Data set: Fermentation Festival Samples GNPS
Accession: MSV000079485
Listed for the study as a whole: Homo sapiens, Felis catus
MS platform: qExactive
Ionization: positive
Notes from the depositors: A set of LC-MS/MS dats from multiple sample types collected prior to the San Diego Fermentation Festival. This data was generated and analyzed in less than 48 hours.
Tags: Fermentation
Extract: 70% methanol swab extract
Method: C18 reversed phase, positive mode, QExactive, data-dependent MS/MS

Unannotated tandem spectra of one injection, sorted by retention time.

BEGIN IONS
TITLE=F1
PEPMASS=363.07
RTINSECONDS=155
207.065 999
229.047 679
175.039 564
157.011 515
147.044 99
119.049 70
149.024 34
167.069 24
345.129 18
198.028 15
247.058 14
END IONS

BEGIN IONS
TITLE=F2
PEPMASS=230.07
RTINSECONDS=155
105.034 999
197.012 320
163.028 308
113.964 181
207.054 152
215.022 149
149.059 125
179.001 79
131.974 69
181.038 61
110.105 50
145.017 46
116.964 43
100.084 39
109.102 34
183.969 32
106.037 31
167.974 18
157.990 18
134.974 17
119.001 13
206.958 11
END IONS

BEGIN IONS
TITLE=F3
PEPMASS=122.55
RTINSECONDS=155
105.034 999
116.966 827
117.966 362
100.025 95
105.070 83
END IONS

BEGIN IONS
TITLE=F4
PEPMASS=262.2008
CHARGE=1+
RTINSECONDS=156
209.153 999
227.164 264
191.143 236
125.096 235
151.111 203
123.081 149
133.101 118
173.133 112
153.091 100
127.112 88
109.102 77
239.057 52
121.101 51
149.133 37
135.081 36
136.062 35
214.033 35
191.107 30
107.086 22
169.122 20
149.096 18
111.081 18
127.076 16
119.085 16
181.122 16
131.086 16
163.111 16
175.028 15
227.128 15
163.149 14
105.034 14
245.138 12
149.022 12
123.117 11
150.026 11
139.112 11
END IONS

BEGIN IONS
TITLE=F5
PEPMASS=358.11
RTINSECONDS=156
199.180 999
207.065 969
175.039 426
245.186 137
227.175 91
147.044 66
119.049 41
132.102 23
END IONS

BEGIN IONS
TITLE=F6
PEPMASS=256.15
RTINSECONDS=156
105.034 999
224.038 495
163.027 454
149.060 426
245.069 424
228.101 342
182.096 298
106.037 240
143.036 218
227.059 127
210.091 96
125.097 81
221.116 76
197.011 72
145.017 65
196.043 59
181.038 56
118.881 55
210.149 54
209.048 54
128.932 53
125.004 45
END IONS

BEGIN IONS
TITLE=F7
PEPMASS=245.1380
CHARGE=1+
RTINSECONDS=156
125.096 999
189.112 667
245.138 379
227.127 276
171.101 201
107.086 199
135.080 95
153.091 94
143.106 53
121.101 45
227.059 36
109.101 36
163.111 25
199.188 24
111.081 22
135.117 19
139.112 18
181.122 16
117.070 14
END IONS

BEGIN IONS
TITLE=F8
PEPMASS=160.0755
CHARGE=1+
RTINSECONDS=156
160.076 999
132.081 223
145.052 205
130.065 176
148.075 102
117.057 100
128.049 47
158.071 43
113.964 32
103.055 24
146.060 23
129.057 15
118.065 10
END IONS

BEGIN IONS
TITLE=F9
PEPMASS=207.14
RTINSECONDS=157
175.039 999
147.044 635
119.049 526
207.138 73
192.041 63
179.070 53
157.040 49
149.096 36
189.127 19
END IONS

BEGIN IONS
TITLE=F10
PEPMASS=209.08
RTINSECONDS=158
177.055 999
209.081 616
191.070 610
149.060 525
145.028 338
121.065 316
151.112 310
123.081 287
133.101 234
103.055 195
181.086 187
191.106 180
131.049 178
107.086 174
163.111 163
145.101 162
121.101 139
153.054 133
167.143 132
109.065 124
173.132 121
191.143 115
109.102 114
125.060 98
149.096 98
153.091 97
107.049 96
135.080 89
149.132 89
137.096 82
125.096 77
105.070 76
131.085 76
163.075 73
135.117 68
119.085 64
END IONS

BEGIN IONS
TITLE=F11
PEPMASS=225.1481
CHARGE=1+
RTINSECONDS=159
207.138 999
137.096 236
149.096 209
225.146 197
189.127 132
183.138 119
107.086 113
165.127 103
207.065 100
175.039 96
167.107 95
109.065 85
147.117 70
123.081 61
121.101 51
127.075 51
125.096 43
119.086 40
123.117 38
135.080 33
121.065 33
147.044 33
111.080 29
109.102 28
119.050 23
161.132 23
171.117 22
105.071 20
147.081 19
139.076 18
192.042 17
151.075 15
139.111 14
131.085 13
END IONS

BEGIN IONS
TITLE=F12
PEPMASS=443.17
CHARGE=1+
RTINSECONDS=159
233.078 999
273.023 308
291.034 307
149.059 223
247.007 77
105.034 64
187.007 39
295.102 27
339.091 24
338.173 16
273.071 15
END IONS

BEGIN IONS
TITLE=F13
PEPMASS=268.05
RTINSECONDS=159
147.030 999
104.983 967
113.042 713
145.032 670
245.069 600
162.058 581
210.120 497
227.058 325
263.080 266
101.042 226
250.151 176
192.032 148
116.053 146
209.117 131
194.028 125
192.110 83
122.027 75
232.141 70
190.130 68
168.110 64
268.053 58
208.141 50
164.114 47
245.047 46
150.100 43
122.105 43
151.983 40
167.107 39
123.081 23
105.034 23
214.131 22
124.084 22
120.012 21
250.114 21
250.043 20
105.070 20
END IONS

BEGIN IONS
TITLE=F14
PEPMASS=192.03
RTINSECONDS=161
192.032 999
128.053 477
120.011 286
120.995 233
133.068 124
146.027 58
168.978 53
148.006 46
134.105 37
130.050 32
149.012 29
102.001 27
102.985 24
174.022 19
146.059 12
117.966 12
169.062 12
142.050 11
160.057 11
139.982 11
146.104 10
140.983 9
174.055 9
105.978 9
167.977 8
174.136 7
133.101 7
116.967 6
121.101 6
131.002 6
117.030 5
END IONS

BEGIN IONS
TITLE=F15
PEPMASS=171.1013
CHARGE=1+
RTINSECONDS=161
125.096 999
107.086 685
135.081 100
111.081 78
101.097 54
153.091 43
109.065 43
117.070 38
171.100 37
105.070 33
111.044 28
109.101 27
101.060 26
135.117 17
153.127 12
END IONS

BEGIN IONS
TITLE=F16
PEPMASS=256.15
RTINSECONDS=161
105.034 999
224.037 781
163.028 590
143.036 422
245.069 399
149.059 167
227.059 144
228.101 127
164.016 119
152.041 118
181.038 100
171.048 97
145.017 97
178.050 86
196.042 83
106.037 76
197.012 68
182.097 62
181.020 42
237.064 32
210.092 32
134.031 27
136.021 27
203.106 27
125.096 26
119.002 25
171.066 24
245.093 24
221.117 23
153.090 18
150.055 18
120.044 17
241.094 17
132.043 16
199.778 15
189.043 15
END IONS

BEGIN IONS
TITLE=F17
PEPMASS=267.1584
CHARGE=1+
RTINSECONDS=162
209.117 999
267.157 469
249.148 290
191.106 205
231.138 130
167.107 125
207.138 118
189.127 112
149.096 111
121.101 91
123.081 86
125.060 82
193.035 74
101.060 65
163.111 60
197.117 59
171.116 58
192.032 53
107.086 52
111.081 51
141.091 49
213.127 48
145.101 46
173.096 43
179.106 39
131.086 36
139.075 35
119.086 35
125.096 34
181.122 34
139.112 33
203.143 31
135.080 31
105.070 31
109.065 30
109.101 27
END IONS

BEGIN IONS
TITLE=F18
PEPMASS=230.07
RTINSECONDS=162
105.034 999
197.012 386
163.028 273
149.060 144
215.023 132
207.054 102
179.001 70
181.038 70
145.017 53
106.037 32
119.001 31
207.032 23
110.105 23
230.070 20
100.991 16
END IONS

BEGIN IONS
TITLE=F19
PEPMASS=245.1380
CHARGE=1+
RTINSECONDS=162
125.096 999
189.112 578
245.138 474
227.127 273
171.101 259
107.086 192
227.058 108
153.092 90
135.080 88
143.106 55
121.101 45
163.112 28
139.112 27
109.101 19
111.081 17
135.117 15
107.049 13
190.184 12
END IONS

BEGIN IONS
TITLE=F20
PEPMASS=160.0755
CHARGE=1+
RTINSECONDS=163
160.076 999
132.081 238
130.065 220
148.076 94
145.052 82
117.057 52
158.071 38
103.054 19
128.050 12
118.065 11
106.065 8
146.060 7
113.964 5
END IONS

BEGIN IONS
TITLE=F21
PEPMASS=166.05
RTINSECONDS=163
105.034 999
163.028 549
145.017 152
142.979 152
161.012 150
119.002 131
142.967 128
120.081 117
100.991 80
116.966 76
139.982 61
141.978 53
143.001 47
124.086 45
106.037 44
137.012 36
138.100 24
156.958 24
137.987 21
148.112 21
120.089 18
125.096 16
114.971 16
118.963 15
124.991 13
164.032 12
106.073 12
107.086 11
119.963 11
102.850 10
END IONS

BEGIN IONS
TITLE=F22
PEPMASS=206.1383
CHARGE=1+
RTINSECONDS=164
189.112 999
125.096 614
171.101 313
107.086 73
153.091 63
143.107 54
135.080 53
160.076 26
141.978 23
END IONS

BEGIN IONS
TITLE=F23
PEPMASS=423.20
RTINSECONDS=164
167.070 999
193.086 208
163.075 154
161.059 89
423.197 85
181.086 53
131.049 53
149.060 52
107.049 43
151.075 34
233.117 34
361.131 32
133.065 30
201.091 27
237.112 27
187.075 26
219.101 26
137.060 25
145.065 21
323.128 21
179.070 20
175.075 20
301.122 20
379.143 20
319.133 19
173.059 18
263.107 17
343.120 17
291.100 16
147.044 15
103.054 15
135.080 15
105.070 15
177.091 15
295.131 14
123.044 14
END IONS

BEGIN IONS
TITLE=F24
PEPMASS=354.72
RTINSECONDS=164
211.144 999
183.149 751
324.228 632
308.196 440
306.217 422
211.109 278
185.128 137
324.191 133
201.054 118
285.009 107
169.049 55
197.147 49
227.140 48
135.081 46
203.053 44
137.060 44
167.070 43
296.197 39
305.079 39
288.157 38
142.049 38
282.182 35
277.085 35
160.076 35
151.039 34
130.065 32
209.116 32
162.056 27
END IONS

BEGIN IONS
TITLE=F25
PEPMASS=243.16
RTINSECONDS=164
183.138 999
165.127 712
123.117 480
137.132 428
147.117 421
111.081 412
105.070 411
207.137 409
225.148 396
133.101 314
107.086 309
121.101 265
109.101 239
220.092 222
127.075 207
179.143 196
119.086 196
151.112 175
123.081 171
189.128 156
139.075 152
137.096 146
109.065 143
161.097 141
187.005 136
216.076 82
179.106 79
172.087 78
101.060 78
113.060 68
243.156 65
149.096 62
187.133 54
153.128 54
207.103 54
135.117 53
END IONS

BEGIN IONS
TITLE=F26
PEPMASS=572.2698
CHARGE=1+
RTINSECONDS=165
167.070 999
193.086 345
163.075 244
181.086 103
355.154 100
233.117 69
323.127 61
161.060 55
151.075 51
179.070 49
237.112 43
177.091 41
187.075 34
131.049 31
387.180 31
219.101 29
201.091 29
107.049 24
291.101 21
205.086 21
137.060 21
173.059 20
145.064 19
147.044 18
405.190 18
181.050 17
295.132 16
133.064 13
207.100 13
175.075 13
251.127 12
195.101 11
263.105 10
END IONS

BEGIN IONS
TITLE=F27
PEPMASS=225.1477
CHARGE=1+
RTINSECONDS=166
225.146 999
111.081 190
165.127 172
207.138 161
107.086 79
147.117 76
207.065 67
123.081 64
149.096 54
121.101 54
175.039 52
123.117 52
115.075 50
189.127 49
109.065 46
105.034 44
119.086 39
137.096 38
167.107 36
105.070 36
139.075 33
161.133 33
133.101 28
179.142 27
109.101 26
207.103 26
163.112 26
183.138 25
147.043 25
125.096 22
137.132 22
135.080 21
147.080 20
165.091 19
161.096 19
121.065 18
END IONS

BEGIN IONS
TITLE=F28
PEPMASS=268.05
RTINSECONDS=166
104.983 999
147.030 953
113.042 746
145.032 651
245.069 618
162.058 578
263.079 311
227.059 281
101.042 179
210.120 142
116.053 136
250.152 107
122.027 87
268.054 66
192.032 58
232.141 53
245.047 42
208.140 38
192.110 33
209.117 31
250.042 29
190.131 29
194.030 27
123.081 26
150.100 26
209.047 23
114.050 16
189.043 15
171.033 15
164.114 15
107.049 14
105.034 13
124.084 13
105.070 12
204.102 11
149.096 11
END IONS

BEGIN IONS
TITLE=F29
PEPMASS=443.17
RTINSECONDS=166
233.078 999
291.034 198
273.023 192
149.060 164
105.034 58
247.008 55
339.091 17
187.008 15
295.102 14
220.992 12
END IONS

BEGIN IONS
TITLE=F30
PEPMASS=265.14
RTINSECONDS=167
173.060 999
265.141 565
205.086 516
217.086 503
145.065 363
190.062 230
203.070 168
117.070 100
187.075 37
247.132 34
235.096 31
115.054 31
155.060 29
159.080 28
167.070 23
175.075 23
147.080 23
131.085 21
156.057 21
157.065 21
205.122 21
135.080 20
105.070 20
107.086 17
207.100 16
201.127 16
137.096 15
105.034 15
121.101 15
119.086 15
149.096 14
163.111 14
111.081 13
109.065 13
145.101 13
191.070 13
END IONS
